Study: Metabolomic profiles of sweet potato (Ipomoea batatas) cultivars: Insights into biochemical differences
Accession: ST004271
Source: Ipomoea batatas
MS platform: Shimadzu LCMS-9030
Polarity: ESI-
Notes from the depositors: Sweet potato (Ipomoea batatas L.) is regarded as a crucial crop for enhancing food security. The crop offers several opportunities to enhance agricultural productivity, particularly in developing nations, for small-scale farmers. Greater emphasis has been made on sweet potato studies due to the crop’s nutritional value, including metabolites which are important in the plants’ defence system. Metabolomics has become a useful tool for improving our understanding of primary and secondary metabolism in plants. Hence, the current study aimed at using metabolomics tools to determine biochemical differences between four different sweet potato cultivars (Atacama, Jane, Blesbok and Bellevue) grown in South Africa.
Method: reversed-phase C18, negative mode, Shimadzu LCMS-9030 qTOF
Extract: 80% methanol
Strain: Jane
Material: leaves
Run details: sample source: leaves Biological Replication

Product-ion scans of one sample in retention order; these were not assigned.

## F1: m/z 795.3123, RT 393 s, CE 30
-----
116.9282: 1000
-----

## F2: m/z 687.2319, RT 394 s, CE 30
-----
540.1679: 661
554.1821: 175
555.1892: 1000
624.4355: 123
641.2282: 265
643.2441: 246
687.2328: 525
-----

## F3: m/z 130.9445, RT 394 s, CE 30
-----
100.9332: 1000
-----

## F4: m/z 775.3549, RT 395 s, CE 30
-----
130.9445: 1000
-----

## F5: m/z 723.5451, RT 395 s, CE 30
-----
125.0237: 53
179.0562: 51
235.0820: 117
279.2328: 519
287.0773: 40
397.1355: 1000
415.1464: 414
-----

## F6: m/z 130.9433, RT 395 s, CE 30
-----
100.9334: 1000
-----

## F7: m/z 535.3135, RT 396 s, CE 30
-----
253.2184: 1000
-----

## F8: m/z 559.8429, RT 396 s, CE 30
-----
253.0925: 136
254.0956: 64
277.2174: 731
278.2208: 1000
278.3302: 41
-----

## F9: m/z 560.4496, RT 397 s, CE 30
-----
253.0928: 124
254.0970: 62
277.2174: 556
278.2210: 1000
-----

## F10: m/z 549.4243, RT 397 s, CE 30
-----
277.2159: 1000
-----

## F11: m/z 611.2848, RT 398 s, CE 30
-----
157.2253: 593
295.2246: 1000
-----

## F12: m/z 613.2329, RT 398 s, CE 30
-----
100.9332: 974
116.9287: 1000
126.9506: 215
156.9588: 317
184.9557: 193
196.9522: 149
208.9528: 164
224.9523: 146
298.9847: 302
387.1647: 277
435.1875: 678
613.2284: 251
-----

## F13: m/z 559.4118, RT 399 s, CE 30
-----
253.0930: 108
277.2174: 1000
-----

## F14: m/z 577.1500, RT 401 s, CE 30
-----
125.0241: 81
148.9911: 80
152.9858: 121
164.9862: 250
182.9966: 50
206.9967: 114
225.0074: 1000
243.0180: 100
277.2176: 121
299.0443: 226
577.1445: 170
-----

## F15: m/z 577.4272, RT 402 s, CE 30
-----
125.0239: 55
134.9751: 42
148.9909: 83
152.9859: 122
164.9860: 256
182.9972: 53
206.9969: 100
225.0074: 1000
243.0180: 101
277.2171: 123
299.0445: 211
577.4258: 44
-----

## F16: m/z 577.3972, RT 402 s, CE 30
-----
125.0240: 83
148.9911: 83
152.9860: 131
164.9860: 252
182.9970: 56
206.9969: 103
225.0074: 1000
243.0182: 83
277.2173: 124
299.0445: 226
-----

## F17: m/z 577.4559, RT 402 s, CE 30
-----
122.9757: 48
125.0240: 76
134.9754: 45
148.9911: 90
152.9861: 134
164.9860: 271
182.9968: 53
206.9966: 113
225.0074: 1000
243.0181: 88
277.2167: 131
299.0444: 221
577.4576: 43
-----

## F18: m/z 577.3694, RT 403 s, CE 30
-----
122.9752: 42
125.0240: 68
148.9910: 86
152.9860: 123
164.9861: 249
182.9965: 49
206.9967: 106
225.0076: 1000
243.0183: 102
277.2176: 126
299.0445: 232
-----

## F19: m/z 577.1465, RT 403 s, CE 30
-----
125.0240: 73
148.9910: 82
152.9861: 126
164.9859: 261
182.9968: 49
206.9969: 104
225.0074: 1000
243.0177: 107
277.2171: 119
299.0444: 224
577.1499: 151
-----

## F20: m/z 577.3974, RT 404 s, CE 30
-----
125.0241: 74
148.9910: 84
152.9861: 129
164.9860: 262
182.9969: 60
206.9971: 114
225.0074: 1000
243.0181: 97
277.2177: 132
299.0444: 216
-----

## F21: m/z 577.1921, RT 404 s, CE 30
-----
125.0240: 70
148.9911: 73
152.9859: 117
164.9860: 242
182.9967: 51
206.9971: 115
225.0075: 1000
243.0182: 101
277.2177: 122
299.0446: 221
-----

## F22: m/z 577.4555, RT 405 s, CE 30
-----
122.9758: 47
125.0242: 77
134.9752: 42
148.9911: 99
152.9860: 137
164.9859: 270
182.9970: 55
206.9970: 128
225.0073: 1000
243.0181: 107
277.2175: 136
299.0443: 212
577.4572: 55
-----

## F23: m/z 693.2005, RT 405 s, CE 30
-----
178.8836: 105
206.9163: 96
224.9476: 172
242.9564: 80
246.9092: 107
260.9680: 93
262.9420: 345
290.9385: 148
302.9386: 103
324.9427: 409
382.9868: 162
397.9725: 119
497.1423: 314
514.1439: 417
523.1594: 545
581.1676: 96
657.1804: 725
675.1910: 170
693.2005: 1000
-----

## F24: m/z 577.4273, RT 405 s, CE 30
-----
122.9754: 43
125.0239: 68
148.9910: 90
152.9860: 106
164.9859: 243
182.9967: 52
206.9967: 119
225.0075: 1000
243.0181: 101
277.2171: 131
299.0443: 216
577.4263: 47
-----

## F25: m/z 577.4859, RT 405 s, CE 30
-----
122.9754: 47
125.0241: 76
134.9751: 43
148.9910: 86
152.9861: 129
164.9859: 242
182.9967: 59
206.9968: 114
225.0074: 1000
243.0180: 89
277.2171: 123
299.0444: 205
-----

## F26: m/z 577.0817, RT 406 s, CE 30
-----
125.0238: 69
148.9911: 65
152.9859: 120
164.9860: 230
182.9963: 46
206.9969: 111
225.0074: 1000
243.0181: 94
277.2171: 124
299.0442: 221
-----

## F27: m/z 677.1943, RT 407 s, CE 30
-----
116.9278: 841
152.9862: 1000
156.9603: 701
196.9526: 428
222.9930: 760
225.0108: 899
277.2160: 409
278.9262: 555
577.2075: 591
677.1984: 945
-----

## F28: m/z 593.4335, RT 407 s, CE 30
-----
152.9954: 1000
223.0016: 163
241.0117: 442
277.2174: 886
315.0489: 380
-----

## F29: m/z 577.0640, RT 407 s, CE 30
-----
122.9753: 44
125.0240: 77
148.9909: 76
152.9859: 117
164.9859: 231
182.9967: 46
206.9967: 99
225.0074: 1000
243.0183: 104
277.2176: 125
299.0443: 216
-----

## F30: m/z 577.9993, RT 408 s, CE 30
-----
125.0239: 92
148.9908: 94
152.9862: 131
164.9857: 257
165.9895: 53
206.9969: 114
225.0074: 1000
226.0107: 317
243.0189: 86
277.2182: 66
278.2210: 126
299.0455: 209
300.0481: 128
-----
